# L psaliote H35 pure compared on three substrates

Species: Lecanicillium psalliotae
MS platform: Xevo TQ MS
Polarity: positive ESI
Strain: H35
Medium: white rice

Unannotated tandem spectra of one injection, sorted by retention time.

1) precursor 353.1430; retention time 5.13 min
peaks <- data.frame(mzs = c(203.143, 231.096, 235.151, 241.101, 243.111, 261.226, 279.229, 279.246, 298.153, 309.162, 313.084, 315.178, 315.204, 316.059, 317.170, 319.186, 334.221, 335.180, 335.214, 336.182, 336.211, 337.155, 337.195, 338.194, 353.142),
  intensities = c(5, 5, 4, 14, 5, 8, 8, 5, 5, 5, 13, 7, 9, 5, 19, 4, 4, 100, 4, 26, 11, 7, 16, 5, 7))

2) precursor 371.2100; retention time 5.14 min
peaks <- data.frame(mzs = c(250.028, 274.054, 292.040, 331.073, 331.134, 333.066, 333.163, 334.068),
  intensities = c(12, 11, 5, 5, 5, 100, 12, 8))

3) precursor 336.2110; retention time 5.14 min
peaks <- data.frame(mzs = c(218.993, 222.147, 224.125, 225.130, 235.007, 253.054, 265.004, 267.016, 269.019, 279.015, 280.022, 281.012, 293.033, 293.051, 295.028, 295.051, 295.111, 295.150, 296.057, 296.107, 297.042, 301.171, 303.185, 317.173, 317.206, 319.185, 321.210, 336.215),
  intensities = c(15, 28, 100, 16, 13, 12, 26, 34, 11, 39, 24, 15, 44, 10, 25, 46, 28, 9, 17, 9, 16, 17, 22, 12, 10, 9, 8, 30))

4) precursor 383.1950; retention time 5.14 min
peaks <- data.frame(mzs = c(209.114, 301.214, 302.223, 319.225, 320.230, 321.235, 341.172, 342.174, 343.181),
  intensities = c(5, 10, 5, 100, 26, 5, 95, 26, 7))

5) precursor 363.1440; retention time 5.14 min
peaks <- data.frame(mzs = c(121.102, 123.118, 209.077, 277.072, 280.064, 280.232, 283.119, 301.178, 303.188, 317.171, 319.187, 321.108, 321.125, 321.152, 321.171, 322.092, 323.115, 323.131, 323.176, 325.190, 326.087, 329.206, 345.161, 347.150, 347.177, 347.208, 348.245, 349.185),
  intensities = c(21, 18, 24, 53, 19, 18, 22, 25, 30, 100, 27, 23, 28, 17, 23, 39, 28, 51, 49, 23, 27, 24, 38, 24, 52, 21, 29, 21))

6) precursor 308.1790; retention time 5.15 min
peaks <- data.frame(mzs = c(105.069, 167.085, 193.145, 194.044, 226.041, 227.037, 227.084, 227.208, 228.043, 228.092, 229.042, 248.212, 249.070, 267.054, 267.079, 267.117, 268.068, 269.039, 269.095, 270.137, 271.143, 275.202, 289.178, 290.212, 291.180, 291.198, 293.210, 293.225),
  intensities = c(23, 20, 28, 20, 23, 100, 87, 21, 27, 20, 24, 30, 22, 25, 45, 33, 41, 82, 55, 24, 31, 21, 27, 38, 22, 49, 91, 28))

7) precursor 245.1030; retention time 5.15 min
peaks <- data.frame(mzs = c(147.115, 152.086, 154.071, 157.101, 163.014, 163.112, 164.999, 175.052, 186.091, 186.104, 187.103, 203.019, 203.065, 203.105, 204.063, 204.117, 206.023, 207.023, 208.026, 215.080, 218.093, 225.034, 227.180, 228.123, 229.110, 232.102, 245.107),
  intensities = c(6, 12, 5, 6, 11, 5, 5, 10, 27, 9, 20, 9, 15, 18, 8, 5, 5, 83, 8, 7, 8, 10, 8, 7, 5, 17, 100))

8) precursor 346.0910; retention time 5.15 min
peaks <- data.frame(mzs = c(131.088, 133.983, 170.992, 237.082, 240.274, 247.138, 259.066, 260.063, 265.054, 266.061, 267.060, 267.075, 276.160, 303.163, 305.080, 305.104, 307.096, 307.149, 309.126, 309.164, 319.217, 328.157, 329.254, 331.179, 331.201, 332.218),
  intensities = c(19, 17, 14, 17, 17, 17, 19, 23, 100, 21, 41, 27, 36, 16, 17, 34, 37, 38, 29, 16, 28, 16, 23, 26, 19, 19))

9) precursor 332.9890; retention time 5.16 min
peaks <- data.frame(mzs = c(167.008, 180.071, 180.098, 224.128, 251.094, 253.051, 253.103, 255.034, 265.002, 275.203, 279.011, 287.201, 291.055, 291.083, 292.083, 293.032, 293.164, 294.142, 295.052, 295.102, 295.130, 304.213, 314.215, 315.195, 316.197, 316.224, 317.171, 318.166),
  intensities = c(19, 23, 44, 100, 28, 59, 24, 22, 42, 24, 44, 19, 20, 63, 27, 38, 24, 20, 58, 38, 29, 19, 30, 52, 23, 32, 31, 25))

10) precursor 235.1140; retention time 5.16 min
peaks <- data.frame(mzs = c(135.907, 149.017, 150.025, 152.073, 157.065, 179.106, 180.110, 181.115, 193.008, 194.013, 194.101, 195.930, 197.075, 217.166, 221.127),
  intensities = c(4, 22, 5, 5, 4, 100, 7, 4, 42, 7, 4, 12, 4, 6, 4))

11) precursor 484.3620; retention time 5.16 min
peaks <- data.frame(mzs = c(102.092, 123.114, 227.200, 284.259, 285.266, 336.126, 445.209, 451.238, 484.363),
  intensities = c(8, 9, 16, 100, 12, 7, 12, 5, 59))

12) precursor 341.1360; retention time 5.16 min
peaks <- data.frame(mzs = c(179.034, 199.114, 209.094, 227.106, 231.103, 241.166, 255.105, 256.108, 256.141, 256.152, 257.163, 260.033, 273.111, 274.111, 284.142, 294.110, 297.157, 298.152, 301.099, 303.084, 315.151, 315.166, 322.186, 323.202, 323.220, 325.218, 326.090, 341.137),
  intensities = c(12, 11, 14, 17, 16, 8, 26, 8, 15, 39, 8, 10, 44, 15, 100, 11, 20, 8, 8, 20, 11, 10, 10, 7, 11, 15, 13, 22))

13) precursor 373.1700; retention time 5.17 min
peaks <- data.frame(mzs = c(194.160, 226.030, 250.024, 273.070, 274.054, 291.074, 315.004, 317.170, 331.110, 331.158, 332.193, 332.227, 333.066, 333.165, 333.193, 333.213, 334.193, 335.178, 336.184, 341.171, 354.196, 355.182),
  intensities = c(4, 4, 5, 4, 5, 5, 4, 9, 4, 6, 5, 4, 20, 21, 21, 5, 4, 100, 17, 5, 4, 7))

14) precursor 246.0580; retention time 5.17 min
peaks <- data.frame(mzs = c(93.070, 95.087, 121.105, 131.134, 137.006, 144.089, 147.119, 149.134, 159.087, 163.005, 167.050, 179.074, 193.044, 203.174, 204.023, 207.028, 207.057, 208.059, 209.156, 217.050, 219.100, 227.050, 228.115, 229.113, 229.133, 231.112, 232.073, 232.099),
  intensities = c(38, 91, 65, 46, 41, 38, 36, 100, 44, 99, 39, 50, 56, 75, 43, 41, 43, 37, 44, 93, 49, 42, 52, 40, 45, 47, 77, 41))

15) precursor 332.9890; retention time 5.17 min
peaks <- data.frame(mzs = c(105.067, 182.986, 194.114, 203.143, 217.163, 218.012, 224.131, 251.045, 253.053, 254.054, 259.210, 287.200, 291.084, 293.088, 295.044, 295.112, 295.154, 297.179, 303.148, 314.212, 315.196, 315.231, 316.196, 316.226, 317.170, 317.210, 319.134, 326.048),
  intensities = c(6, 11, 25, 12, 7, 10, 7, 7, 17, 9, 8, 37, 15, 22, 7, 13, 7, 7, 10, 13, 100, 7, 9, 16, 29, 20, 6, 12))

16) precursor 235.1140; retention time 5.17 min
peaks <- data.frame(mzs = c(104.055, 119.084, 121.102, 147.108, 151.107, 155.991, 157.081, 165.021, 166.083, 168.980, 169.104, 173.132, 179.087, 181.100, 193.014, 193.099, 194.045, 195.054, 195.121, 195.930, 196.004, 196.923, 197.073, 209.101, 210.142, 211.149, 221.134, 235.115),
  intensities = c(20, 29, 16, 26, 17, 18, 24, 26, 100, 17, 22, 22, 19, 23, 16, 18, 16, 20, 29, 41, 28, 22, 29, 22, 19, 19, 18, 28))

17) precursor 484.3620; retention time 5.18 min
peaks <- data.frame(mzs = c(102.094, 123.122, 133.063, 166.157, 239.039, 284.261, 355.120, 380.203, 384.347, 434.319, 441.288, 442.210, 443.196, 443.213, 445.210, 445.293, 446.214, 447.214, 447.295, 465.270, 467.280, 468.269, 468.314, 469.283, 469.368),
  intensities = c(16, 14, 21, 11, 26, 31, 13, 11, 16, 11, 14, 11, 19, 28, 100, 11, 17, 16, 19, 17, 17, 13, 11, 24, 11))

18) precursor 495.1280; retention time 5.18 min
peaks <- data.frame(mzs = c(109.981, 123.075, 331.222, 331.379, 333.236, 333.277, 335.221, 336.088, 340.358, 347.111, 390.283, 431.227, 453.189, 454.191, 455.189, 479.278, 495.127),
  intensities = c(5, 5, 5, 6, 19, 5, 4, 5, 5, 4, 6, 5, 100, 41, 7, 6, 58))

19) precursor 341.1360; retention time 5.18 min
peaks <- data.frame(mzs = c(133.985, 134.987, 137.097, 149.024, 150.026, 178.052, 187.116, 213.093, 227.106, 256.052, 256.145, 258.867, 259.036, 260.971, 266.987, 273.115, 279.231, 284.141, 301.073, 301.175, 301.217, 302.028, 302.218, 304.078, 315.160, 322.135, 323.199, 324.159),
  intensities = c(10, 10, 7, 69, 23, 8, 14, 7, 16, 8, 9, 7, 7, 7, 9, 16, 15, 33, 20, 7, 100, 8, 16, 15, 12, 10, 7, 9))

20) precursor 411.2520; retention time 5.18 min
peaks <- data.frame(mzs = c(107.085, 133.066, 172.991, 185.011, 201.020, 239.053, 241.067, 242.156, 243.107, 282.151, 300.158, 341.171, 350.211, 366.236, 369.133, 369.160, 369.183, 370.141, 370.168, 371.158, 371.184, 372.159, 373.143, 373.184, 376.192, 377.198, 394.201, 395.205),
  intensities = c(10, 28, 23, 22, 11, 11, 11, 11, 10, 21, 11, 34, 16, 11, 22, 47, 12, 22, 18, 32, 14, 11, 15, 12, 39, 18, 100, 26))

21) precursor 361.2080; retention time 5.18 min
peaks <- data.frame(mzs = c(81.068, 95.087, 121.103, 131.083, 139.112, 147.119, 149.024, 149.131, 163.154, 202.011, 229.020, 245.998, 253.058, 261.219, 267.175, 279.027, 279.231, 301.162, 317.169, 318.172, 321.178, 322.085, 322.126, 323.021, 330.207, 343.147, 345.160, 347.181),
  intensities = c(21, 22, 17, 12, 13, 11, 31, 11, 10, 20, 11, 16, 11, 20, 11, 28, 100, 22, 28, 13, 16, 10, 10, 20, 10, 12, 12, 42))

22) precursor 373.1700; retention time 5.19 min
peaks <- data.frame(mzs = c(133.064, 187.096, 247.153, 254.250, 273.123, 282.149, 291.073, 299.162, 317.167, 322.119, 331.134, 331.160, 331.175, 333.068, 333.174, 333.200, 334.158, 334.180, 335.098, 335.126, 335.153, 335.179, 335.207, 335.225, 336.183, 354.198, 355.183, 355.199),
  intensities = c(10, 17, 13, 44, 11, 9, 7, 8, 18, 7, 18, 9, 7, 14, 33, 11, 8, 8, 8, 9, 15, 100, 14, 8, 20, 8, 9, 13))

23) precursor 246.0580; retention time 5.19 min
peaks <- data.frame(mzs = c(105.070, 124.091, 149.092, 149.999, 152.087, 163.004, 163.032, 165.008, 168.069, 171.002, 188.907, 189.149, 192.973, 205.036, 205.100, 207.043, 209.080, 229.038, 231.144, 233.096, 235.150),
  intensities = c(30, 40, 46, 47, 28, 68, 100, 51, 33, 29, 36, 27, 32, 28, 28, 66, 54, 68, 35, 39, 47))

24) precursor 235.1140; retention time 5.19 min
peaks <- data.frame(mzs = c(91.054, 107.096, 119.083, 137.092, 143.079, 152.906, 165.010, 166.020, 175.077, 180.093, 181.098, 189.093, 193.009, 193.100, 195.119, 195.927, 196.122, 197.078, 197.939, 202.062, 206.093, 207.121, 208.129, 210.095, 220.988, 221.136, 222.140, 235.117),
  intensities = c(30, 50, 61, 34, 30, 39, 38, 28, 52, 32, 37, 39, 100, 53, 95, 72, 31, 44, 35, 57, 48, 82, 46, 29, 39, 34, 49, 29))

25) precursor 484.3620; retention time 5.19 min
peaks <- data.frame(mzs = c(95.086, 151.040, 188.034, 207.147, 217.025, 292.058, 296.042, 331.146, 336.111, 336.126, 337.128, 369.214, 442.189, 443.072, 443.203, 445.210, 445.245, 446.207, 447.216, 450.243, 454.278, 465.303, 466.253, 467.250, 469.149, 469.241, 469.309, 484.364),
  intensities = c(58, 100, 34, 52, 66, 48, 48, 36, 55, 87, 39, 59, 35, 53, 63, 65, 50, 61, 59, 36, 40, 56, 64, 45, 47, 50, 43, 34))

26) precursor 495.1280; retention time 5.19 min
peaks <- data.frame(mzs = c(453.186, 454.192, 455.196, 495.123),
  intensities = c(100, 45, 11, 9))

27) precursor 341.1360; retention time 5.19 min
peaks <- data.frame(mzs = c(105.032, 116.111, 121.029, 123.118, 133.981, 149.024, 150.027, 160.005, 177.969, 183.028, 220.063, 220.993, 263.133, 270.106, 298.180, 299.184, 301.074, 301.094, 301.172, 301.196, 301.214, 302.173, 303.098, 303.120, 303.192),
  intensities = c(6, 6, 6, 7, 6, 100, 18, 5, 5, 4, 6, 5, 11, 5, 91, 9, 4, 5, 13, 5, 7, 4, 5, 4, 6))

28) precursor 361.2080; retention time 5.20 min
peaks <- data.frame(mzs = c(149.026, 177.054, 202.012, 233.113, 239.034, 245.996, 248.950, 261.147, 273.136, 279.029, 279.106, 279.230, 285.134, 299.161, 301.175, 317.135, 317.220, 318.159, 319.143, 319.186, 321.139, 321.159, 321.195, 323.176, 329.162, 345.137, 345.162, 347.179),
  intensities = c(17, 10, 7, 7, 7, 8, 9, 15, 17, 20, 8, 18, 8, 27, 100, 10, 7, 12, 15, 29, 7, 8, 8, 8, 10, 8, 26, 80))

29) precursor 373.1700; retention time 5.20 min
peaks <- data.frame(mzs = c(95.088, 172.991, 187.096, 189.005, 216.045, 227.134, 247.035, 247.154, 254.247, 255.244, 255.260, 287.098, 291.111, 317.169, 329.100, 331.126, 331.148, 331.197, 332.135, 332.154, 332.221, 333.140, 333.168, 333.190, 334.234, 335.182, 335.213, 336.206),
  intensities = c(8, 6, 19, 8, 6, 6, 6, 13, 100, 10, 8, 6, 10, 13, 6, 16, 10, 7, 10, 9, 20, 9, 26, 12, 38, 38, 52, 8))

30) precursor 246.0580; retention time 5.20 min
peaks <- data.frame(mzs = c(107.089, 113.104, 119.089, 133.015, 146.991, 149.093, 150.040, 163.004, 165.012, 165.025, 187.150, 189.135, 189.162, 197.089, 204.034, 204.174, 205.014, 206.038, 207.025, 207.972, 218.095, 220.131, 228.076, 228.118, 229.117, 230.047, 231.176),
  intensities = c(14, 14, 20, 53, 14, 20, 16, 17, 21, 21, 28, 15, 14, 16, 21, 16, 20, 23, 19, 18, 100, 23, 18, 16, 26, 17, 31))

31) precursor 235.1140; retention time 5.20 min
peaks <- data.frame(mzs = c(117.074, 124.992, 135.118, 140.987, 145.096, 149.020, 152.989, 167.010, 167.036, 170.995, 171.007, 176.098, 177.061, 179.825, 183.110, 193.017, 194.009, 194.965, 195.064, 195.997, 197.007, 197.018, 197.076, 208.170, 209.135, 210.876, 233.093, 235.117),
  intensities = c(34, 34, 39, 28, 71, 55, 33, 35, 28, 46, 41, 98, 50, 39, 30, 63, 31, 39, 48, 45, 40, 33, 95, 29, 35, 36, 52, 100))

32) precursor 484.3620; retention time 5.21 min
peaks <- data.frame(mzs = c(148.088, 149.030, 151.041, 192.075, 222.966, 289.187, 307.104, 336.118, 337.124, 347.175, 349.168, 354.178, 362.102, 384.345, 396.200, 414.222, 427.034, 427.176, 438.245, 451.220, 453.248, 465.170, 465.211, 466.270, 468.326, 469.257),
  intensities = c(56, 57, 68, 38, 44, 54, 41, 77, 61, 50, 50, 44, 73, 100, 67, 45, 50, 37, 42, 37, 82, 47, 44, 41, 48, 70))

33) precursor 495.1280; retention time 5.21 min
peaks <- data.frame(mzs = c(110.096, 169.020, 219.208, 241.051, 291.076, 317.138, 331.227, 332.224, 335.225, 358.031, 374.206, 414.107, 436.184, 448.313, 453.187, 454.192, 460.230, 461.287, 464.333, 476.183, 476.297, 477.113, 477.180, 477.267, 478.279, 479.272, 480.258, 480.294),
  intensities = c(12, 9, 10, 15, 8, 10, 38, 11, 9, 11, 12, 9, 14, 9, 100, 46, 9, 10, 9, 11, 9, 11, 13, 8, 10, 17, 9, 16))

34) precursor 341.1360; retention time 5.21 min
peaks <- data.frame(mzs = c(149.026, 298.180, 299.182, 301.074, 301.180, 303.104),
  intensities = c(8, 100, 11, 5, 7, 6))

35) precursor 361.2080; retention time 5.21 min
peaks <- data.frame(mzs = c(81.068, 95.088, 121.104, 123.118, 131.087, 133.106, 135.113, 135.121, 173.139, 177.116, 179.032, 203.143, 239.033, 243.210, 261.142, 278.094, 279.065, 279.230, 280.239, 281.072, 301.174, 319.187, 329.158, 336.153, 344.233, 345.139, 345.169, 347.179),
  intensities = c(23, 20, 14, 11, 12, 12, 11, 17, 14, 14, 11, 14, 11, 11, 11, 16, 12, 45, 14, 15, 86, 35, 30, 23, 13, 11, 38, 100))

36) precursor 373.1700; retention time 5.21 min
peaks <- data.frame(mzs = c(162.972, 177.124, 187.105, 188.013, 218.174, 225.102, 247.152, 254.250, 291.116, 293.073, 315.151, 317.162, 317.180, 329.117, 331.125, 331.145, 331.171, 332.144, 332.222, 333.147, 333.173, 334.161, 334.234, 335.173, 335.198, 335.223, 336.182, 355.181),
  intensities = c(9, 9, 10, 10, 8, 10, 12, 62, 13, 15, 10, 22, 21, 8, 17, 49, 20, 34, 20, 15, 100, 32, 33, 34, 19, 33, 8, 15))

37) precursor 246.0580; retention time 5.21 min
peaks <- data.frame(mzs = c(69.069, 107.091, 121.098, 129.075, 133.098, 135.114, 159.118, 162.968, 163.006, 163.113, 163.140, 165.060, 175.148, 176.084, 177.101, 181.083, 188.905, 189.128, 189.160, 195.070, 198.114, 201.160, 206.128, 218.094, 227.063, 228.117),
  intensities = c(43, 61, 41, 37, 41, 28, 33, 53, 73, 28, 34, 29, 60, 35, 32, 30, 27, 29, 36, 33, 27, 28, 31, 100, 27, 61))

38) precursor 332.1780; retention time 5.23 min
peaks <- data.frame(mzs = c(161.133, 174.014, 231.100, 251.075, 251.105, 253.047, 269.192, 284.297, 287.209, 288.190, 291.074, 291.097, 291.115, 292.080, 293.078, 293.094, 293.131, 294.089, 299.160, 304.223, 314.212, 315.194, 315.229, 316.227, 316.244, 317.036, 317.176, 317.207),
  intensities = c(18, 17, 33, 24, 19, 22, 42, 48, 18, 18, 34, 23, 20, 25, 45, 39, 20, 15, 25, 49, 23, 100, 21, 38, 33, 16, 16, 23))

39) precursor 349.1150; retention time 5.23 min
peaks <- data.frame(mzs = c(105.072, 150.994, 170.998, 185.016, 220.129, 223.097, 226.037, 250.140, 259.205, 262.141, 267.070, 269.039, 276.158, 277.218, 294.200, 303.199, 309.125, 309.164, 310.105, 310.138, 311.150, 311.172, 312.169, 332.221, 333.157, 333.215, 334.189, 335.197),
  intensities = c(19, 25, 22, 24, 21, 19, 20, 38, 27, 29, 68, 31, 39, 64, 20, 19, 92, 29, 19, 28, 34, 49, 20, 29, 59, 27, 100, 24))

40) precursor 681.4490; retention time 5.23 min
peaks <- data.frame(mzs = c(170.996, 207.045, 241.068, 322.146, 349.147, 350.146, 351.146, 351.175, 353.145, 353.199, 367.156, 368.180, 369.157, 370.162, 371.145, 371.168, 385.154, 397.192, 452.350, 492.260, 509.432, 513.332, 536.157, 538.399, 551.203, 568.200, 633.359, 665.360),
  intensities = c(7, 8, 8, 7, 15, 17, 33, 17, 11, 7, 33, 7, 100, 23, 18, 18, 7, 8, 8, 6, 8, 10, 7, 8, 9, 8, 11, 8))

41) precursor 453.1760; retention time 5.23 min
peaks <- data.frame(mzs = c(81.073, 189.116, 191.105, 193.055, 216.020, 225.086, 240.259, 279.222, 281.176, 310.180, 351.157, 354.774, 371.133, 394.079, 409.146, 413.136, 413.166, 414.150, 415.155, 415.174, 421.290, 426.246, 435.266, 437.220, 437.244),
  intensities = c(26, 19, 24, 24, 23, 21, 23, 25, 24, 25, 30, 19, 52, 100, 22, 26, 39, 45, 24, 20, 23, 24, 27, 36, 26))

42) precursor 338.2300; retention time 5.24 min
peaks <- data.frame(mzs = c(96.978, 149.024, 190.068, 193.971, 226.027, 239.039, 239.089, 247.119, 249.130, 255.057, 255.119, 257.040, 258.034, 265.043, 267.068, 279.071, 281.081, 296.092, 297.092, 297.130, 299.139, 301.085, 301.122, 301.172, 319.138, 319.188, 322.205, 338.233),
  intensities = c(32, 26, 26, 25, 27, 34, 23, 48, 32, 23, 26, 37, 24, 26, 23, 53, 27, 27, 38, 27, 38, 49, 31, 100, 57, 29, 35, 40))

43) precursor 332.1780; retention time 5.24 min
peaks <- data.frame(mzs = c(161.136, 177.040, 185.136, 249.065, 251.048, 251.078, 253.055, 269.196, 274.076, 275.192, 275.206, 284.296, 287.189, 287.204, 288.207, 291.069, 293.048, 293.075, 293.092, 293.130, 293.163, 295.114, 304.224, 315.194, 316.194, 317.170, 317.215, 332.176),
  intensities = c(25, 11, 16, 13, 12, 31, 51, 28, 15, 18, 12, 20, 25, 70, 15, 13, 20, 16, 12, 20, 19, 11, 33, 100, 15, 12, 14, 11))

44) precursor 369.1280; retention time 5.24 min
peaks <- data.frame(mzs = c(149.015, 170.997, 184.789, 199.028, 240.062, 281.068, 283.261, 299.082, 309.168, 327.082, 327.100, 329.073, 329.122, 329.147, 329.171, 329.204, 330.127, 330.214, 331.152, 331.177, 331.196, 333.159, 336.197, 351.171, 352.210, 352.227, 353.203, 369.128),
  intensities = c(21, 30, 19, 21, 17, 21, 20, 17, 19, 26, 18, 25, 28, 19, 78, 56, 24, 17, 54, 47, 100, 23, 25, 22, 25, 21, 31, 33))

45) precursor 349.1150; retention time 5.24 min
peaks <- data.frame(mzs = c(147.121, 159.121, 163.105, 170.996, 175.031, 192.097, 206.117, 209.057, 233.047, 237.082, 241.195, 259.205, 262.146, 267.065, 277.216, 304.220, 305.196, 307.076, 307.152, 309.129, 331.157, 332.230, 333.159, 333.177, 334.177, 334.200, 335.130, 335.179),
  intensities = c(31, 21, 32, 26, 22, 29, 63, 24, 26, 20, 21, 26, 21, 100, 42, 45, 20, 21, 23, 38, 29, 37, 25, 30, 25, 27, 78, 39))

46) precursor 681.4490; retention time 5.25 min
peaks <- data.frame(mzs = c(143.068, 170.996, 184.072, 225.094, 240.187, 252.062, 333.182, 338.192, 349.138, 350.139, 351.136, 351.154, 351.174, 352.143, 353.138, 353.176, 354.142, 367.143, 369.130, 369.160, 370.153, 370.171, 371.153, 373.156, 383.194, 399.177, 499.152, 681.445),
  intensities = c(11, 16, 15, 11, 10, 10, 13, 12, 31, 13, 18, 24, 11, 13, 15, 18, 9, 16, 20, 100, 21, 10, 43, 10, 13, 15, 10, 30))

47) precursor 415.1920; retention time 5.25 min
peaks <- data.frame(mzs = c(119.087, 159.119, 165.054, 209.059, 259.291, 314.060, 333.158, 333.179, 334.161, 335.148, 335.174, 335.194, 347.147, 355.151, 360.100, 373.141, 373.163, 373.197, 374.164, 375.174, 376.153, 378.157, 379.220, 392.723, 398.195, 400.989, 401.155, 401.996),
  intensities = c(39, 33, 33, 28, 21, 22, 66, 33, 20, 30, 30, 57, 20, 30, 21, 45, 43, 100, 21, 27, 34, 22, 31, 23, 41, 62, 51, 20))

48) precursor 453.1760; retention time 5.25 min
peaks <- data.frame(mzs = c(97.095, 158.957, 176.998, 190.982, 211.144, 281.066, 290.023, 303.118, 309.036, 347.065, 365.752, 369.289, 370.085, 371.098, 371.143, 383.254, 395.036, 409.256, 411.123, 411.250, 413.166, 426.248, 434.240, 435.245, 436.250, 437.233, 437.270, 438.256),
  intensities = c(32, 80, 34, 50, 33, 38, 38, 47, 35, 40, 38, 48, 32, 52, 72, 37, 50, 34, 58, 54, 67, 68, 40, 50, 100, 33, 71, 35))

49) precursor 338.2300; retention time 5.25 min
peaks <- data.frame(mzs = c(91.052, 113.098, 195.968, 209.061, 211.043, 215.130, 250.069, 255.115, 257.052, 265.054, 265.179, 296.121, 296.141, 297.069, 297.095, 297.144, 299.095, 299.140, 300.044, 301.078, 301.172, 304.144, 317.170, 320.186, 320.214, 338.227),
  intensities = c(29, 33, 38, 26, 28, 25, 35, 42, 23, 35, 24, 31, 24, 49, 49, 100, 33, 32, 31, 86, 86, 26, 28, 53, 27, 25))

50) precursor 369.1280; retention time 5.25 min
peaks <- data.frame(mzs = c(145.097, 170.992, 197.073, 209.058, 229.043, 262.943, 281.096, 289.073, 311.109, 327.083, 327.123, 327.954, 328.142, 329.123, 329.200, 329.223, 330.129, 330.146, 330.204, 331.143, 331.176, 331.204, 332.133, 351.149, 351.169, 351.194, 352.196, 353.217),
  intensities = c(17, 19, 36, 28, 23, 25, 38, 17, 18, 39, 25, 23, 24, 45, 100, 31, 48, 16, 28, 41, 56, 40, 35, 18, 30, 31, 38, 20))

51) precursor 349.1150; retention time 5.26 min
peaks <- data.frame(mzs = c(70.041, 108.046, 147.098, 159.118, 167.152, 168.992, 185.004, 206.111, 234.064, 262.143, 265.054, 267.067, 268.071, 276.168, 277.216, 290.025, 306.157, 308.102, 308.140, 309.105, 311.112, 311.132, 331.187, 332.238, 333.158, 334.192, 335.128, 335.182),
  intensities = c(27, 36, 24, 25, 27, 44, 27, 33, 38, 52, 36, 100, 35, 31, 43, 27, 37, 46, 30, 44, 36, 40, 53, 45, 53, 24, 30, 27))
